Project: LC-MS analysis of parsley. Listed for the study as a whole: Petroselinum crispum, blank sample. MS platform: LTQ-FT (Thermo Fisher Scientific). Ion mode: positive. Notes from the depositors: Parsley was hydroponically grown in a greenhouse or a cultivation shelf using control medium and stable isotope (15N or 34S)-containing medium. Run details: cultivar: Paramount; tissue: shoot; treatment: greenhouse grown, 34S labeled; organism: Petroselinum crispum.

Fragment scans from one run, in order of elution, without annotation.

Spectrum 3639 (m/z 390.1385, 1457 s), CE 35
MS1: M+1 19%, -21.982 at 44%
m/z | 相対強度
---: | ---:
191.994 | 5
210.105 | 21
228.159 | 14
328.187 | 4
372.134 | 100

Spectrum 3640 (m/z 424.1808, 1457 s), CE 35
m/z | 相対強度
---: | ---:
166.965 | 5
173.028 | 9
176.929 | 11
209.129 | 14
227.008 | 100
262.074 | 37
406.166 | 5

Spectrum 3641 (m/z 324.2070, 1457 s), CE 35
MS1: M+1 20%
m/z | 相対強度
---: | ---:
268.127 | 100

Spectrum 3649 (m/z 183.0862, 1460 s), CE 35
m/z | 相対強度
---: | ---:
68.986 | 4
98.944 | 3
110.965 | 3
129.016 | 11
141.944 | 14
147.067 | 58
164.975 | 100
165.990 | 9

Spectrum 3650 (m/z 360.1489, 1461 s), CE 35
m/z | 相対強度
---: | ---:
107.087 | 4
158.117 | 3
162.201 | 5
162.840 | 8
180.001 | 12
188.005 | 9
198.160 | 26
237.033 | 4
258.923 | 6
268.044 | 4
274.228 | 4
281.169 | 4
286.020 | 5
288.261 | 8
288.972 | 26
301.327 | 4
307.162 | 3
316.164 | 3
324.330 | 12
324.971 | 100
341.818 | 27
342.779 | 64
350.669 | 5

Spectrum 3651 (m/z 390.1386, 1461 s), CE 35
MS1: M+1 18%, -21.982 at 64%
m/z | 相対強度
---: | ---:
192.059 | 4
210.004 | 20
228.085 | 15
328.267 | 4
372.097 | 100

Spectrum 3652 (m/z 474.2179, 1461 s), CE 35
m/z | 相対強度
---: | ---:
149.072 | 16
156.004 | 8
230.076 | 4
244.779 | 7
258.990 | 5
289.185 | 8
292.234 | 26
294.172 | 59
298.989 | 13
309.971 | 6
311.819 | 100
320.221 | 5
324.774 | 30
341.199 | 10
356.319 | 6
356.985 | 8
374.745 | 7
393.345 | 3
408.125 | 3
412.340 | 5
416.696 | 8
421.076 | 5
429.908 | 12
433.146 | 8
451.281 | 4
455.379 | 8
456.276 | 23
457.067 | 24

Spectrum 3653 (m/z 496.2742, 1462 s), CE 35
m/z | 相対強度
---: | ---:
149.006 | 5
152.031 | 7
157.023 | 4
162.862 | 8
166.936 | 17
217.973 | 12
236.752 | 34
293.353 | 9
299.045 | 4
311.339 | 51
311.986 | 29
314.070 | 12
315.779 | 38
319.131 | 6
331.950 | 4
333.325 | 5
334.300 | 23
335.254 | 11
346.739 | 13
357.934 | 5
364.828 | 20
368.188 | 8
377.289 | 19
378.059 | 7
434.852 | 4
452.167 | 23
460.039 | 9
478.105 | 100

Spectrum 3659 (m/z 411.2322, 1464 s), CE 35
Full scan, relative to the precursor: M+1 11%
m/z | 相対強度
---: | ---:
116.929 | 7
117.882 | 9
132.018 | 17
157.124 | 23
162.836 | 6
171.056 | 6
185.120 | 12
199.254 | 8
203.113 | 8
231.170 | 9
235.234 | 7
247.955 | 7
249.026 | 42
264.293 | 8
279.988 | 100
291.283 | 6
293.231 | 28
295.050 | 8
333.385 | 7
336.307 | 29
337.304 | 18
348.769 | 10
350.949 | 9
352.298 | 16
367.163 | 11
375.058 | 10
377.357 | 8
393.189 | 64

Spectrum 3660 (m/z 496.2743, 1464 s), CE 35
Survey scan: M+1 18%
m/z | 相対強度
---: | ---:
162.846 | 12
166.964 | 14
180.988 | 3
181.792 | 3
184.904 | 3
237.149 | 10
293.720 | 3
311.720 | 37
315.811 | 14
334.226 | 15
335.233 | 21
337.269 | 4
346.700 | 39
349.015 | 5
349.974 | 3
365.116 | 8
377.992 | 17
424.171 | 6
429.825 | 4
461.206 | 5
477.984 | 100
479.254 | 6

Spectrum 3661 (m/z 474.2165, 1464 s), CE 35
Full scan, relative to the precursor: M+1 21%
m/z | 相対強度
---: | ---:
144.965 | 4
179.052 | 4
181.060 | 25
259.797 | 6
288.859 | 51
292.047 | 9
293.916 | 67
307.172 | 7
310.751 | 11
311.825 | 100
324.930 | 47
342.964 | 48
350.973 | 5
356.308 | 4
383.132 | 6
390.284 | 7
390.991 | 9
396.112 | 3
399.126 | 10
402.212 | 10
414.178 | 19
439.377 | 10
445.412 | 7
446.884 | 10
456.121 | 50
457.252 | 15

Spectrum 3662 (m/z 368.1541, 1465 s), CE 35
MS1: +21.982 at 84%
m/z | 相対強度
---: | ---:
132.071 | 100
158.106 | 3
170.154 | 6
175.186 | 3
188.119 | 15
206.127 | 6
207.123 | 5
237.117 | 5
280.208 | 9
293.710 | 6
326.339 | 15
327.338 | 5
328.136 | 3
340.351 | 8
350.297 | 14
359.953 | 6

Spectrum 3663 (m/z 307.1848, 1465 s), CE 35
m/z | 相対強度
---: | ---:
130.023 | 4
132.048 | 11
164.098 | 8
176.037 | 100
289.155 | 8

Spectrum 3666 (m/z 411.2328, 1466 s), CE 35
m/z | 相対強度
---: | ---:
129.958 | 4
160.927 | 6
163.186 | 4
169.111 | 10
191.160 | 10
207.172 | 6
235.067 | 9
249.114 | 34
265.105 | 5
280.176 | 100
281.335 | 6
282.278 | 4
293.014 | 26
294.690 | 5
323.102 | 10
332.953 | 9
336.159 | 5
339.003 | 4
347.815 | 5
349.103 | 12
351.160 | 16
352.435 | 10
365.091 | 7
380.095 | 3
392.996 | 62
393.931 | 6

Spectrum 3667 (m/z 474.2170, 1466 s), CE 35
m/z | 相対強度
---: | ---:
162.831 | 6
176.913 | 5
181.177 | 45
211.024 | 7
213.226 | 14
227.910 | 12
259.170 | 6
262.797 | 5
288.973 | 29
293.118 | 17
294.033 | 89
296.086 | 8
310.324 | 10
311.248 | 17
311.895 | 100
322.226 | 7
324.723 | 60
338.302 | 8
342.978 | 16
357.243 | 5
359.334 | 12
365.345 | 5
382.996 | 11
398.431 | 17
416.475 | 6
428.290 | 7
456.184 | 79
467.857 | 7

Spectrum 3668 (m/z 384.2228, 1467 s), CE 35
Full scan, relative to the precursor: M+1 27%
m/z | 相対強度
---: | ---:
131.974 | 100

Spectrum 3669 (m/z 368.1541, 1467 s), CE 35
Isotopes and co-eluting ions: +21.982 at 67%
m/z | 相対強度
---: | ---:
132.120 | 100
155.921 | 22
164.049 | 4
170.142 | 4
188.178 | 24
237.087 | 17
239.074 | 4
246.274 | 4
261.153 | 4
268.212 | 5
282.111 | 4
297.156 | 4
309.287 | 5
350.067 | 10

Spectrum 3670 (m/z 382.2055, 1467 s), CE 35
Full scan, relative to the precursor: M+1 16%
m/z | 相対強度
---: | ---:
132.027 | 100
167.207 | 5
252.987 | 16
341.271 | 4
346.039 | 3
347.059 | 5
364.068 | 11
365.180 | 4

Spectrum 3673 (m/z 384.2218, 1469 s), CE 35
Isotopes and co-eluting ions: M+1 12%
m/z | 相対強度
---: | ---:
131.957 | 100

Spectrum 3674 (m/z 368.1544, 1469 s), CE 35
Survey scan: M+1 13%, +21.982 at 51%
m/z | 相対強度
---: | ---:
131.942 | 100
155.873 | 5
170.070 | 12
188.072 | 12
206.079 | 14
237.125 | 9
239.005 | 3
324.204 | 3
327.361 | 3
350.209 | 5

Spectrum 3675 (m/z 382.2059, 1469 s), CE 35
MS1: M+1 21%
m/z | 相対強度
---: | ---:
131.997 | 100
220.202 | 4
235.132 | 6
253.095 | 9
364.300 | 10

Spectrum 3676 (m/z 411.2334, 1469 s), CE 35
m/z | 相対強度
---: | ---:
132.009 | 33
133.143 | 10
199.180 | 6
212.138 | 8
216.880 | 12
221.087 | 23
236.781 | 12
249.196 | 20
250.066 | 13
264.125 | 13
270.114 | 9
279.008 | 17
280.088 | 70
292.961 | 100
295.993 | 13
321.306 | 14
323.311 | 12
329.958 | 7
337.901 | 12
349.190 | 11
350.900 | 5
352.291 | 26
363.194 | 10
366.893 | 10
375.379 | 20
383.213 | 27
393.086 | 75
395.923 | 5

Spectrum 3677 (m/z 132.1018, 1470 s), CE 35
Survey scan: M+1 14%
m/z | 相対強度
---: | ---:
85.921 | 100

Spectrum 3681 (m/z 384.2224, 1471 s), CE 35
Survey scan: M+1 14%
m/z | 相対強度
---: | ---:
132.042 | 100

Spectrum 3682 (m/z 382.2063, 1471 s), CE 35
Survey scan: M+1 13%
m/z | 相対強度
---: | ---:
132.019 | 100
253.041 | 3
364.066 | 4

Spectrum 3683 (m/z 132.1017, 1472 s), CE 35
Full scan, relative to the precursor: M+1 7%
m/z | 相対強度
---: | ---:
85.961 | 100

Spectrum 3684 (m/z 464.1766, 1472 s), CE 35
m/z | 相対強度
---: | ---:
170.049 | 5
314.179 | 9
332.149 | 100
446.164 | 9

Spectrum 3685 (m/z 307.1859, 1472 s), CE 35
m/z | 相対強度
---: | ---:
129.931 | 3
132.050 | 16
163.934 | 8
176.016 | 100
185.990 | 4
261.146 | 4
289.123 | 9

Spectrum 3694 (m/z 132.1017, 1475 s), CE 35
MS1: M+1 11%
m/z | 相対強度
---: | ---:
85.945 | 100

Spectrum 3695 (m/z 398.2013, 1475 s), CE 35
m/z | 相対強度
---: | ---:
132.049 | 100
236.236 | 7
381.269 | 3

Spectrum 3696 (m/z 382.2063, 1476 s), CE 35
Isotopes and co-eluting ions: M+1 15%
m/z | 相対強度
---: | ---:
131.991 | 100
133.033 | 5

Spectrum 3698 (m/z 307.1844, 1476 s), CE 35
m/z | 相対強度
---: | ---:
130.040 | 3
132.061 | 10
164.049 | 14
176.047 | 100
186.076 | 5
261.103 | 3
289.163 | 12

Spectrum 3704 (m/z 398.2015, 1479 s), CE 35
m/z | 相対強度
---: | ---:
132.053 | 100
271.158 | 3
380.181 | 7

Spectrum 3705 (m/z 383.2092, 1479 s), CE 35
m/z | 相対強度
---: | ---:
132.002 | 100
133.035 | 60
220.999 | 4
245.086 | 5
263.002 | 4
337.049 | 5
365.186 | 17
366.099 | 6

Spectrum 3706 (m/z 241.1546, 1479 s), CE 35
m/z | 相対強度
---: | ---:
83.995 | 22
97.975 | 4
127.989 | 29
144.023 | 18
168.051 | 5
196.044 | 100
213.150 | 5
223.049 | 3

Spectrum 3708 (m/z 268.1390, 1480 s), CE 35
m/z | 相対強度
---: | ---:
88.964 | 54
136.018 | 22
142.012 | 5
148.035 | 5
151.984 | 8
161.956 | 4
169.969 | 54
178.111 | 3
181.207 | 6
185.090 | 5
195.914 | 4
206.019 | 4
212.035 | 7
224.051 | 6
226.802 | 3
232.026 | 10
232.908 | 39
240.096 | 9
250.116 | 63
250.830 | 100
261.835 | 5

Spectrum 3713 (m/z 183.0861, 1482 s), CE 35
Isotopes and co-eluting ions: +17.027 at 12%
m/z | 相対強度
---: | ---:
68.898 | 4
129.013 | 9
137.098 | 3
141.973 | 12
147.044 | 57
165.001 | 100
166.044 | 9

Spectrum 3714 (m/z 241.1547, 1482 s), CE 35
m/z | 相対強度
---: | ---:
83.986 | 24
98.029 | 3
128.106 | 31
143.986 | 18
168.011 | 5
196.021 | 100
213.216 | 5
223.143 | 7

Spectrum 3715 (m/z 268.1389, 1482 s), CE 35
m/z | 相対強度
---: | ---:
89.020 | 75
125.957 | 4
136.119 | 29
145.192 | 7
151.119 | 4
151.985 | 3
170.072 | 31
189.849 | 9
205.162 | 7
206.954 | 3
208.106 | 3
214.225 | 8
222.176 | 13
223.114 | 6
226.968 | 10
232.119 | 18
232.946 | 30
240.025 | 8
248.807 | 7
250.267 | 100
251.058 | 59
252.143 | 4
253.076 | 5
259.711 | 5
266.091 | 4

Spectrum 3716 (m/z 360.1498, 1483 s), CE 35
m/z | 相対強度
---: | ---:
115.845 | 5
131.916 | 7
151.844 | 4
180.047 | 11
181.995 | 4
196.150 | 9
198.096 | 19
242.148 | 3
244.125 | 6
269.256 | 5
276.309 | 7
288.298 | 8
289.132 | 11
296.239 | 9
300.251 | 4
302.207 | 10
306.320 | 6
307.165 | 4
315.164 | 20
316.212 | 6
324.689 | 89
332.160 | 19
341.320 | 30
342.220 | 100
343.040 | 30
351.290 | 12

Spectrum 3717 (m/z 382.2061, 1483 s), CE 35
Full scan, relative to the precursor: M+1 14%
m/z | 相対強度
---: | ---:
132.003 | 100
133.035 | 50
321.112 | 4
323.145 | 3
339.193 | 3
365.242 | 9

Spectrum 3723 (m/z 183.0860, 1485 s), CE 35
m/z | 相対強度
---: | ---:
68.907 | 4
128.980 | 10
136.995 | 4
141.920 | 13
146.945 | 58
164.944 | 100
166.038 | 13

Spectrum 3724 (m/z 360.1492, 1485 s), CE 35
m/z | 相対強度
---: | ---:
116.127 | 8
151.190 | 4
152.162 | 8
162.898 | 5
179.154 | 12
180.149 | 5
182.098 | 6
197.078 | 13
198.073 | 19
200.032 | 6
223.848 | 3
254.924 | 4
257.977 | 6
258.708 | 5
271.067 | 7
288.838 | 12
306.953 | 11
312.876 | 11
314.135 | 9
314.909 | 5
324.330 | 28
324.968 | 89
332.167 | 16
342.233 | 43
342.908 | 100
350.774 | 10

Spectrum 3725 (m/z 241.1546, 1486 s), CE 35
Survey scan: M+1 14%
m/z | 相対強度
---: | ---:
83.912 | 20
98.044 | 4
128.064 | 32
144.129 | 17
164.045 | 5
168.148 | 4
195.144 | 4
196.061 | 100
213.129 | 5
223.004 | 19

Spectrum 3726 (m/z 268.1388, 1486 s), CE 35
m/z | 相対強度
---: | ---:
88.962 | 54
136.039 | 12
169.996 | 25
181.930 | 4
197.077 | 8
208.115 | 4
212.081 | 5
222.124 | 4
223.129 | 4
250.051 | 49
250.865 | 100
255.918 | 4

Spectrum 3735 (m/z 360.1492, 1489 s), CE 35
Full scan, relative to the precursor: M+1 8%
m/z | 相対強度
---: | ---:
151.044 | 13
151.978 | 5
152.959 | 4
161.958 | 5
172.792 | 4
180.951 | 6
182.216 | 5
198.124 | 32
200.059 | 4
213.104 | 4
214.162 | 7
220.243 | 3
244.933 | 5
257.930 | 10
270.023 | 7
279.075 | 5
289.133 | 12
295.302 | 6
296.168 | 3
300.202 | 3
312.174 | 5
314.124 | 5
316.214 | 9
323.233 | 15
324.842 | 100
342.281 | 69
342.970 | 53
350.656 | 8

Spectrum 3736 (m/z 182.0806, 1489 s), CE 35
m/z | 相対強度
---: | ---:
135.998 | 24
164.957 | 100

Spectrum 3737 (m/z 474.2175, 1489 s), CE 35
m/z | 相対強度
---: | ---:
134.051 | 10
167.918 | 12
181.027 | 10
182.046 | 13
189.048 | 12
230.927 | 13
232.085 | 18
259.125 | 16
261.069 | 18
271.153 | 11
283.960 | 20
289.066 | 13
293.878 | 100
312.223 | 45
340.742 | 17
342.196 | 19
354.745 | 23
359.219 | 17
367.126 | 12
384.342 | 10
388.435 | 37
410.036 | 14
424.319 | 15
427.722 | 19
429.256 | 20
438.176 | 18
455.970 | 81
457.398 | 11

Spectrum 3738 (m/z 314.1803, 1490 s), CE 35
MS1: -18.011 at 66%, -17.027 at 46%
m/z | 相対強度
---: | ---:
132.027 | 31
134.096 | 4
134.998 | 16
137.167 | 5
152.033 | 5
182.061 | 5
183.033 | 5
217.119 | 7
224.023 | 4
233.194 | 4
254.278 | 4
256.231 | 3
271.215 | 16
272.210 | 4
278.930 | 54
283.262 | 4
286.181 | 22
295.292 | 7
296.188 | 87
296.904 | 100
300.036 | 8

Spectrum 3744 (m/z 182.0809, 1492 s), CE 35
m/z | 相対強度
---: | ---:
135.992 | 24
164.982 | 100

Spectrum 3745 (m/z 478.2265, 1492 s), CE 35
m/z | 相対強度
---: | ---:
164.935 | 13
182.096 | 100
